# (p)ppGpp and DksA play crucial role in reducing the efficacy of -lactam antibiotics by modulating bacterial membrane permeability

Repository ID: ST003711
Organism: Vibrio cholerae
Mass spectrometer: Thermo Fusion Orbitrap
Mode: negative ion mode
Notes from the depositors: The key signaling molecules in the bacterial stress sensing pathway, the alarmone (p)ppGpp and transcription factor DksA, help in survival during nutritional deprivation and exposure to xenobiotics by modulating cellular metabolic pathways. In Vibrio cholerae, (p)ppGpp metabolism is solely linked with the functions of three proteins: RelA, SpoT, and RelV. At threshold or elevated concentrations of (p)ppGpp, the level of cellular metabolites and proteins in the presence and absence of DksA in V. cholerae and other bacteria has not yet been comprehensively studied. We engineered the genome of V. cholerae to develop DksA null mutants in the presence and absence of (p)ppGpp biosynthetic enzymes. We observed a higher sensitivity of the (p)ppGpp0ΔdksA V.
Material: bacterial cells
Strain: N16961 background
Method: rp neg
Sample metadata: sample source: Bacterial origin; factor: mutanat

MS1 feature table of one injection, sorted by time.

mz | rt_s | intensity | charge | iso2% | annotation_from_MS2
350.0720 | 214 | 8.5e4 | 1 | - |
345.0803 | 214 | 5.0e4 | 1 | - |
174.9560 | 217 | 1.7e5 | - | - |
273.0730 | 217 | 1.1e5 | - | - |
227.0674 | 217 | 6.3e4 | - | - |
96.9599 | 217 | 5.8e4 | - | - |
102.9566 | 217 | 4.9e4 | - | - |
290.0632 | 217 | 4.5e4 | - | - |
265.8511 | 219 | 4.6e4 | - | - |
129.9756 | 221 | 1.3e5 | - | - |
678.0959 | 221 | 6.6e4 | 1 | 7 |
248.9606 | 221 | 4.0e4 | - | - |
87.0086 | 223 | 8.8e4 | - | - |
180.9731 | 223 | 5.0e4 | - | - |
101.0242 | 223 | 4.6e4 | - | - |
378.0979 | 223 | 3.8e4 | 1 | - |
524.6266 | 224 | 2.5e5 | 2 | - |
255.8222 | 224 | 6.8e4 | - | - |
189.8580 | 224 | 6.1e4 | - | - |
160.8419 | 224 | 6.0e4 | - | - |
259.1301 | 224 | 4.8e4 | - | - |
145.0505 | 226 | 5.5e5 | 1 | - | C6H9O4-
187.8610 | 226 | 9.1e4 | - | - |
213.0381 | 226 | 6.6e4 | - | - |
162.8390 | 226 | 5.8e4 | - | - |
158.9784 | 228 | 5.6e4 | - | - |
102.9566 | 230 | 4.7e4 | - | - |
329.0853 | 231 | 1.7e5 | - | - |
134.0471 | 231 | 6.0e4 | - | - |
147.0661 | 233 | 2.8e5 | - | - |
245.1144 | 233 | 2.5e5 | - | - | Val-Glu, C10H18N2O5 [M-H]-
352.0512 | 233 | 1.2e5 | - | - |
403.0485 | 233 | 8.6e4 | - | - |
325.0322 | 233 | 7.5e4 | - | - |
397.0316 | 233 | 5.2e4 | - | - |
267.0737 | 235 | 1.8e7 | 1 | 1 |
535.1544 | 235 | 2.4e6 | 1 | - | C20H23N8O10-
330.0693 | 235 | 9.9e5 | 1 | - | C10H12N5O8-
335.0610 | 235 | 7.9e5 | 1 | - |
303.0503 | 235 | 4.3e5 | - | - |
